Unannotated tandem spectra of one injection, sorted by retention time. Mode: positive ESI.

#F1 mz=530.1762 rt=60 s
    144.0839 = 2
    146.0592 = 18
    159.0906 = 4
    188.0709 = 100
    189.0725 = 11
    205.0968 = 13
    206.0981 = 4
    227.0770 = 3
    261.0550 = 3
    370.0576 = 2
    469.1180 = 2

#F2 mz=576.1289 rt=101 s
    174.0221 = 37
    192.0331 = 42
    210.0436 = 32
    218.0122 = 83
    236.0229 = 90
    254.0334 = 77
    309.0911 = 21
    327.1009 = 41
    345.1120 = 15
    353.0817 = 13
    397.0700 = 100
    398.0735 = 22
    415.0810 = 80
    416.0840 = 17

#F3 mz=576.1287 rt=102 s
    174.0230 = 42
    192.0331 = 43
    210.0437 = 33
    218.0125 = 86
    236.0232 = 100
    254.0339 = 80
    272.0438 = 15
    309.0911 = 21
    327.1017 = 38
    345.1125 = 17
    397.0701 = 97
    398.0730 = 18
    415.0811 = 81
    416.0841 = 18

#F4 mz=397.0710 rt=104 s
    105.0335 = 5
    144.0806 = 100
    145.0816 = 16
    174.0225 = 74
    175.0239 = 11
    192.0326 = 83
    193.0367 = 7
    210.0429 = 42
    217.0971 = 32
    218.0133 = 34
    228.0546 = 21
    236.0242 = 27
    254.0327 = 38
    296.0542 = 7

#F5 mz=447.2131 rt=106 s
    134.0561 = 3
    167.0733 = 12
    182.0962 = 100
    183.1001 = 17
    211.0985 = 8
    226.1222 = 70
    227.1260 = 16
    271.1795 = 4

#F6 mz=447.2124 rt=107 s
    90.0916 = 3
    167.0742 = 10
    182.0960 = 100
    183.0998 = 16
    211.0998 = 6
    212.1042 = 2
    226.1218 = 72
    227.1239 = 11
    271.1825 = 4

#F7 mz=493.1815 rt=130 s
    183.0679 = 27
    184.0719 = 3
    198.0911 = 100
    199.0949 = 16

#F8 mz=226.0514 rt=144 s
    91.0531 = 5
    95.0127 = 5
    98.9894 = 8
    107.0504 = 10
    119.0509 = 5
    121.0279 = 15
    147.0434 = 12
    149.0230 = 100
    150.0272 = 9
    164.0453 = 11
    175.0414 = 13

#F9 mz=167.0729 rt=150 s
    84.9590 = 5
    139.0543 = 13
    140.0564 = 5
    167.0730 = 100

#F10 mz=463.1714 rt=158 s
    123.1159 = 4
    147.1194 = 4
    167.0725 = 33
    168.0754 = 3
    182.0963 = 100
    183.0980 = 27
    189.1265 = 3
    217.1570 = 3
    239.0501 = 5
    298.0872 = 4
    299.0656 = 5
    317.0770 = 3

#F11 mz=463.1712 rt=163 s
    167.0724 = 29
    168.0757 = 5
    182.0961 = 100
    183.0993 = 15
    207.1363 = 2
    301.0775 = 2

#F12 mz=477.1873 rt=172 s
    167.0728 = 23
    168.0761 = 4
    182.0963 = 100
    183.0994 = 15

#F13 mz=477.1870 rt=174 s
    167.0730 = 29
    168.0752 = 4
    182.0964 = 100
    183.0992 = 15

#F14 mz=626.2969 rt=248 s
    244.0810 = 4
    337.2588 = 3
    412.2835 = 7
    456.9938 = 3
    478.9851 = 3
    528.3288 = 57
    529.3324 = 23
    530.3495 = 3
    541.0096 = 8
    542.0113 = 3
    559.0193 = 5
    622.0236 = 7
    623.0328 = 100
    624.0335 = 28

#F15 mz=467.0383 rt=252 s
    125.9346 = 14
    141.0186 = 6
    145.1016 = 5
    203.0713 = 7
    288.1624 = 13
    289.1765 = 8
    291.1596 = 6
    337.2514 = 7
    387.0819 = 100
    388.0857 = 16
    389.0888 = 9
    405.0940 = 44
    406.0922 = 6
    467.0372 = 24

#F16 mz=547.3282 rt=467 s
    128.9535 = 3
    263.0481 = 4
    319.1111 = 36
    320.1122 = 10
    375.1736 = 100
    376.1743 = 28
    431.2348 = 27
    432.2387 = 14
    487.2992 = 11
    509.2834 = 15

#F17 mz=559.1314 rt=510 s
    196.8665 = 2
    559.1309 = 100

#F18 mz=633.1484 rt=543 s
    633.1501 = 100

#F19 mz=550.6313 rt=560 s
    80.9445 = 2
    298.3494 = 5
    550.6291 = 100

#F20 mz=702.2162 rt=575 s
    223.0658 = 56
    225.0579 = 21
    281.0544 = 25
    355.0714 = 79
    356.0710 = 27
    360.0358 = 21
    429.0881 = 24
    644.0094 = 100
    645.0148 = 28

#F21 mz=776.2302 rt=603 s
    223.0639 = 27
    225.0433 = 12
    281.0513 = 27
    285.0116 = 27
    299.0645 = 36
    300.0637 = 15
    341.0192 = 14
    355.0706 = 100
    356.0705 = 30
    357.0690 = 36
    359.0314 = 29
    371.1022 = 43
    372.1026 = 13
    429.0867 = 35

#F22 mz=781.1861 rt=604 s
    223.0655 = 3
    281.0489 = 2
    299.0705 = 2
    355.0724 = 5
    356.0735 = 6
    357.0723 = 6
    359.0310 = 4
    361.0287 = 4
    372.1054 = 3
    781.1888 = 100

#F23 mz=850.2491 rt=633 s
    223.0630 = 19
    281.0486 = 11
    285.0098 = 12
    297.0810 = 10
    299.0634 = 24
    341.0186 = 18
    355.0708 = 100
    356.0725 = 28
    357.0692 = 13
    359.0309 = 17
    371.1014 = 30
    373.1008 = 9
    429.0891 = 21
    445.1173 = 10

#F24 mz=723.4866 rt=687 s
    439.2035 = 2
    495.2664 = 12
    496.2686 = 3
    551.3298 = 13
    552.3347 = 6
    607.3908 = 11
    608.3973 = 5
    663.4510 = 10
    664.4619 = 7
    685.4369 = 100
    686.4396 = 28
    687.4443 = 4

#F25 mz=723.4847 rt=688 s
    439.2029 = 2
    495.2684 = 12
    496.2685 = 7
    551.3301 = 15
    552.3377 = 3
    607.3907 = 10
    608.3916 = 6
    663.4543 = 8
    664.4626 = 3
    685.4364 = 100
    686.4374 = 32
    687.4441 = 6

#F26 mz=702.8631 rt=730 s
    90.9767 = 8
    158.9635 = 34
    226.9517 = 100
    227.9532 = 9
    280.8978 = 4
    294.9387 = 6
    362.9227 = 17
    430.9109 = 8
    644.0089 = 8

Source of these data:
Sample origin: Homo sapiens
MS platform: maXis
Method: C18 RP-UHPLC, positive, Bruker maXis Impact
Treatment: before probiotic supplement
Clinical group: pregnant
Material: urine
Title: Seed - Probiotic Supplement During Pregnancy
